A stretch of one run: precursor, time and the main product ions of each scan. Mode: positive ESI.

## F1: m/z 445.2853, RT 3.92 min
281.0825 = 28, 333.0904 = 3, 339.2413 = 4, 385.0775 = 3, 386.3848 = 12, 387.2018 = 100, 426.3951 = 4, 427.4130 = 9, 428.2341 = 4, 437.2286 = 5

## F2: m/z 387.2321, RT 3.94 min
105.0884 = 33, 281.1658 = 29, 299.3211 = 25, 327.0429 = 37, 329.3092 = 16, 331.1165 = 21, 341.3391 = 18, 345.2481 = 16, 351.2570 = 26, 369.2592 = 100

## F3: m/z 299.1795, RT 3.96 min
159.2044 = 16, 211.2145 = 8, 217.1108 = 54, 225.2059 = 5, 239.0975 = 20, 245.2879 = 7, 253.1978 = 100, 267.2169 = 7, 281.2504 = 91, 282.3096 = 17

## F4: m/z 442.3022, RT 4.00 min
102.9757 = 9, 173.0736 = 12, 217.0630 = 8, 234.9975 = 11, 279.0370 = 4, 341.1537 = 29, 423.5042 = 3, 425.1612 = 100

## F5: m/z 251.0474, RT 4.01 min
81.0532 = 16, 117.1098 = 13, 123.0534 = 11, 175.1249 = 50, 177.2220 = 12, 181.1913 = 14, 191.1589 = 14, 205.1602 = 9, 215.2026 = 37, 233.1546 = 100

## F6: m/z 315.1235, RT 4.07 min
99.1206 = 4, 100.0754 = 5, 116.1076 = 18, 125.8518 = 5, 187.1125 = 89, 191.1586 = 4, 200.0208 = 33, 269.1906 = 23, 287.2796 = 5, 315.1211 = 100

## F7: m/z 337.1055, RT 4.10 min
103.0959 = 25, 238.0646 = 16, 255.0460 = 13, 276.2836 = 39, 279.1244 = 16, 291.2988 = 23, 299.1315 = 17, 318.2729 = 22, 319.2282 = 100, 320.2827 = 18

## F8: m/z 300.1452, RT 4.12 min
137.8412 = 1, 211.0450 = 1, 217.1005 = 1, 222.8065 = 1, 233.1891 = 1, 259.1895 = 1, 260.0594 = 1, 271.0297 = 1, 286.2552 = 1, 300.1457 = 100

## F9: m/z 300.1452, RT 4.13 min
218.0964 = 9, 226.2287 = 14, 240.1735 = 28, 254.2472 = 37, 258.1439 = 10, 265.1983 = 17, 268.1569 = 13, 272.7221 = 13, 282.2471 = 100, 283.1834 = 56

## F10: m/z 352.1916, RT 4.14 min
116.1109 = 15, 218.0874 = 21, 220.2386 = 25, 246.0545 = 15, 250.7614 = 23, 265.2000 = 27, 306.9071 = 29, 321.2208 = 16, 334.3275 = 100, 335.2545 = 64

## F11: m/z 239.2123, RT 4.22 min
88.0028 = 5, 133.0933 = 27, 151.0110 = 5, 157.1169 = 100, 177.1659 = 7, 180.0416 = 2, 197.1329 = 5, 203.0913 = 9, 221.1570 = 31

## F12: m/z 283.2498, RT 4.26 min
116.0312 = 69, 177.0973 = 6, 194.0303 = 7, 210.0911 = 5, 241.2225 = 6, 247.1767 = 17, 248.2100 = 64, 251.1931 = 10, 265.2071 = 38, 266.2549 = 100

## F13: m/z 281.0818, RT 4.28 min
116.0529 = 91, 126.8691 = 14, 130.8671 = 13, 140.1081 = 15, 146.9605 = 14, 148.0255 = 33, 159.1653 = 22, 187.7829 = 13, 199.0907 = 100, 278.0868 = 12

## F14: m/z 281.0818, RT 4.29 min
115.9919 = 100, 140.0634 = 7, 148.0018 = 3, 163.1925 = 4, 199.0692 = 20, 207.9048 = 31, 221.1199 = 6, 245.1091 = 8, 263.1623 = 22, 264.2089 = 16

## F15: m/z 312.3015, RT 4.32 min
157.0183 = 51, 211.7746 = 52, 225.1874 = 100, 226.2473 = 50, 312.2976 = 70

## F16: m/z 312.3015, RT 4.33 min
185.1743 = 11, 208.0843 = 9, 252.1412 = 26, 253.1957 = 33, 270.2136 = 10, 276.1714 = 17, 280.2829 = 12, 284.3485 = 18, 294.2522 = 100, 295.1085 = 97

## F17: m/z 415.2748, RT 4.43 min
117.0767 = 100, 119.0713 = 22, 309.1576 = 13, 353.2691 = 9, 355.1467 = 9, 356.3495 = 17, 357.1251 = 91, 359.1554 = 11, 374.0493 = 12, 397.2311 = 42

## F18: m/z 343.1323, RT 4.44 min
131.9591 = 17, 174.1147 = 16, 237.0764 = 18, 240.1498 = 23, 243.2906 = 16, 282.3185 = 27, 284.9938 = 22, 297.3400 = 21, 298.1318 = 32, 325.2987 = 100

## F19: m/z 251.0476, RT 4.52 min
113.0317 = 10, 117.1078 = 12, 167.2077 = 24, 168.0674 = 13, 168.9734 = 13, 173.0589 = 9, 191.2116 = 16, 209.2151 = 22, 209.9778 = 14, 233.1169 = 100

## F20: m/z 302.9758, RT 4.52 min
93.8963 = 1, 120.9741 = 1, 166.9863 = 45, 170.0631 = 1, 174.2097 = 1, 197.9516 = 5, 198.9588 = 3, 239.0315 = 2, 249.7183 = 1, 302.9757 = 100

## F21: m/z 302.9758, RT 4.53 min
147.1659 = 9, 193.1631 = 9, 199.2196 = 8, 205.1853 = 9, 225.0938 = 8, 257.2522 = 26, 259.3164 = 10, 267.0562 = 15, 284.2839 = 20, 285.2180 = 100

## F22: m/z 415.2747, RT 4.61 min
117.0540 = 100, 327.0752 = 3, 355.3747 = 10, 357.1172 = 59, 359.1782 = 3, 371.3522 = 4, 379.4165 = 5, 397.3146 = 18, 398.1309 = 13, 406.8194 = 4

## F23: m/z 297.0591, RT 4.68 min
112.1125 = 39, 113.1150 = 6, 116.0530 = 100, 148.0254 = 42, 169.9247 = 5, 202.8271 = 4, 207.2391 = 4, 214.9956 = 24, 236.9171 = 4, 279.2309 = 11

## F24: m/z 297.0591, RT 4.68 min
88.0390 = 5, 112.1151 = 8, 116.0022 = 100, 214.8924 = 4, 223.9106 = 14, 251.2061 = 2, 261.1638 = 3, 279.1457 = 35, 280.2064 = 6

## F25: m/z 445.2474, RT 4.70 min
215.9360 = 23, 333.2203 = 33, 339.2480 = 24, 385.1618 = 66, 387.2063 = 23, 389.1712 = 24, 399.3330 = 24, 404.2225 = 21, 409.3122 = 49, 428.2776 = 100

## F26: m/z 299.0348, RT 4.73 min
100.0758 = 100, 299.0349 = 12

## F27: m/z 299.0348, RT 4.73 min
100.0980 = 100, 116.0122 = 13, 118.0624 = 4, 225.9309 = 18, 253.2873 = 2, 263.2780 = 3, 280.3300 = 4, 281.2602 = 6, 282.1526 = 2

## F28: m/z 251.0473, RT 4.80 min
148.9890 = 19, 155.1486 = 13, 167.1301 = 25, 175.1656 = 11, 177.0551 = 100, 187.0866 = 12, 205.1142 = 46, 215.1861 = 24, 223.1532 = 19, 233.1475 = 89

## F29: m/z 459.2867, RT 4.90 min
229.1179 = 13, 230.1134 = 15, 231.1026 = 13, 330.2247 = 13, 331.2191 = 16, 341.1727 = 12, 359.1725 = 17, 423.2962 = 13, 440.3138 = 36, 441.2544 = 100

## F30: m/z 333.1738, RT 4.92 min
184.9992 = 22, 203.0385 = 2, 259.1034 = 100, 277.0878 = 12, 315.1562 = 23

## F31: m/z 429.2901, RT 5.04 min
117.0266 = 100, 340.8199 = 6, 369.1136 = 6, 370.4099 = 27, 371.2609 = 52, 386.1801 = 4, 388.1755 = 5, 393.2157 = 4, 410.7444 = 8, 411.4617 = 11

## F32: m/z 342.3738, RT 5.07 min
202.2269 = 7, 261.0190 = 100, 264.3088 = 9, 267.9599 = 11, 282.3116 = 18, 300.3719 = 7, 306.9647 = 10, 315.0961 = 13, 324.2089 = 69, 325.2626 = 41

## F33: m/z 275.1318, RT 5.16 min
155.1587 = 6, 173.0304 = 100, 199.2243 = 5, 200.9023 = 32, 215.0645 = 69, 243.2188 = 23, 257.1891 = 6

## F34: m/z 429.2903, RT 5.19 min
117.0457 = 100, 369.1202 = 4, 370.3241 = 15, 371.1979 = 33, 373.2021 = 3, 393.2489 = 2, 411.9777 = 5

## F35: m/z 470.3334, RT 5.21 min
103.0386 = 10, 201.0930 = 16, 235.0633 = 12, 245.1390 = 12, 279.1123 = 4, 323.0232 = 2, 341.1227 = 37, 452.5240 = 9, 453.2901 = 100

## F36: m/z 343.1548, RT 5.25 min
163.0433 = 100, 243.2330 = 18, 251.2176 = 24, 255.2578 = 20, 283.2702 = 15, 298.2610 = 21, 311.1181 = 21, 315.2131 = 15, 325.2547 = 98, 326.2182 = 22

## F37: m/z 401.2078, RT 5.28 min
161.2049 = 6, 285.2592 = 6, 291.2640 = 5, 295.3026 = 9, 341.3151 = 9, 357.2890 = 8, 359.1876 = 7, 365.4530 = 32, 383.4220 = 100, 384.3249 = 20

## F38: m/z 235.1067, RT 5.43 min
151.0326 = 2, 152.0366 = 3, 153.0285 = 11, 235.1058 = 100

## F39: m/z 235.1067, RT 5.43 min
87.9925 = 4, 94.9839 = 6, 135.1086 = 4, 151.1882 = 7, 153.0707 = 26, 173.0524 = 6, 174.9849 = 6, 189.1602 = 5, 193.9835 = 100, 203.1859 = 2

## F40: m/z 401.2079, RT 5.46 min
135.0516 = 7, 295.1905 = 7, 301.1778 = 15, 309.2001 = 8, 339.2289 = 8, 359.3073 = 8, 365.2922 = 34, 366.1996 = 7, 383.2258 = 100, 384.2653 = 9

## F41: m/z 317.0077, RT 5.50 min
116.0530 = 30, 118.0489 = 12, 140.1075 = 2, 148.0253 = 100, 149.0294 = 5, 150.0211 = 92, 289.2289 = 5

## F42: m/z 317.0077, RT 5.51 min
88.0186 = 5, 116.0321 = 93, 116.9841 = 6, 118.0215 = 36, 147.9809 = 100, 148.9898 = 8, 149.9720 = 99, 168.0598 = 6, 289.2512 = 6, 299.3206 = 2

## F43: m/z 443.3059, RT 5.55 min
116.9769 = 100, 323.2357 = 14, 343.1938 = 7, 383.2558 = 14, 384.4623 = 27, 385.2412 = 38, 402.2016 = 26, 407.2184 = 12, 425.3640 = 13, 426.3200 = 22

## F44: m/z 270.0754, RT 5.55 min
105.0471 = 7, 109.1026 = 3, 116.0530 = 47, 148.0256 = 3, 163.1752 = 2, 166.0359 = 100

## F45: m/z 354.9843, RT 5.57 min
255.1316 = 21, 267.0292 = 44, 295.0750 = 44, 309.3119 = 21, 319.3308 = 22, 323.1813 = 33, 327.2947 = 30, 336.3685 = 48, 337.2786 = 100, 338.2457 = 19

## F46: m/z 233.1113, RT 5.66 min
107.1289 = 23, 116.0371 = 16, 163.1533 = 28, 173.0200 = 100, 174.9667 = 21, 177.1049 = 36, 189.1081 = 14, 204.9146 = 48, 215.1997 = 63, 218.0593 = 35

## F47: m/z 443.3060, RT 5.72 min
117.0645 = 100, 323.2862 = 9, 383.0494 = 8, 384.0397 = 15, 385.2006 = 44, 402.0883 = 4, 407.1720 = 2, 411.3176 = 3, 425.3853 = 7, 426.2887 = 3

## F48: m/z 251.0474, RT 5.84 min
117.1477 = 11, 137.1566 = 16, 175.1161 = 20, 180.1539 = 11, 195.2339 = 23, 204.2411 = 11, 209.1330 = 37, 215.2057 = 13, 223.0729 = 19, 233.1972 = 100

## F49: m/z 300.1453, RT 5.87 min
100.1161 = 33, 111.1069 = 5, 254.3203 = 12, 256.3129 = 6, 258.3013 = 7, 268.2658 = 5, 272.2866 = 79, 281.3038 = 17, 282.2848 = 100, 283.2861 = 30

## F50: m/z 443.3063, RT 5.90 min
117.0606 = 100, 323.2278 = 5, 324.3176 = 3, 382.8503 = 6, 384.1643 = 10, 385.1091 = 42, 402.2196 = 3, 425.4127 = 6, 426.3645 = 4

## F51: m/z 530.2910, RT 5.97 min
134.9889 = 56, 229.1873 = 2, 373.2598 = 2, 419.1682 = 6, 511.5122 = 2, 512.5378 = 13, 513.3616 = 100

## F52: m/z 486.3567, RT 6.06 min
184.0284 = 3, 399.2471 = 23, 468.2460 = 10, 469.3616 = 100

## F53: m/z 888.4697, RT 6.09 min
492.0364 = 14, 493.3104 = 100, 619.4351 = 21, 703.3437 = 98, 717.9662 = 20, 777.3830 = 80, 799.2485 = 14, 814.5524 = 18, 828.3344 = 22, 870.7847 = 28

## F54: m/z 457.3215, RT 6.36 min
117.0417 = 100, 329.1784 = 8, 339.2820 = 5, 398.0406 = 11, 399.2000 = 40, 416.1809 = 6, 421.3297 = 8, 425.2645 = 6, 439.2559 = 28, 440.3058 = 8

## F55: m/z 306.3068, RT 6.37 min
91.0500 = 24, 92.1302 = 14, 142.1300 = 2, 212.1909 = 42, 213.1859 = 100, 214.2523 = 12, 261.1870 = 3, 288.1331 = 4

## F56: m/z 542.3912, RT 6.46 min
147.0872 = 4, 185.0914 = 5, 191.0931 = 4, 229.1695 = 22, 235.0630 = 21, 273.1657 = 24, 279.0483 = 7, 385.1960 = 56, 524.1387 = 7, 525.3336 = 100

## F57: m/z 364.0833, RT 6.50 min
165.1559 = 19, 260.0930 = 39, 272.2078 = 46, 282.0885 = 20, 302.1151 = 100, 303.1923 = 62, 327.2147 = 24, 328.2585 = 19, 346.2709 = 75, 347.3030 = 31

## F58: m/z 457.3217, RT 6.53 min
117.1048 = 100, 229.1695 = 11, 329.2667 = 11, 397.1298 = 9, 398.1630 = 10, 399.2401 = 36, 416.2094 = 9, 421.4180 = 14, 439.3452 = 37, 440.3422 = 8

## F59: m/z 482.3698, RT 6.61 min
227.2174 = 21, 465.3910 = 100, 466.0245 = 36

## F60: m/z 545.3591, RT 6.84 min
167.9707 = 7, 184.0828 = 18, 290.2449 = 4, 346.3454 = 7, 472.2771 = 6, 485.1680 = 100, 486.5600 = 3, 527.3246 = 66, 528.2784 = 35, 529.3192 = 7

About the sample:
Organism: Homo sapiens
MS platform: LTQ Orbitrap Velos
Material: cells
Strain: HEK293T-ACE2
Treatment: SARS-CoV-2 infection (USA-WA1/2020)
Title: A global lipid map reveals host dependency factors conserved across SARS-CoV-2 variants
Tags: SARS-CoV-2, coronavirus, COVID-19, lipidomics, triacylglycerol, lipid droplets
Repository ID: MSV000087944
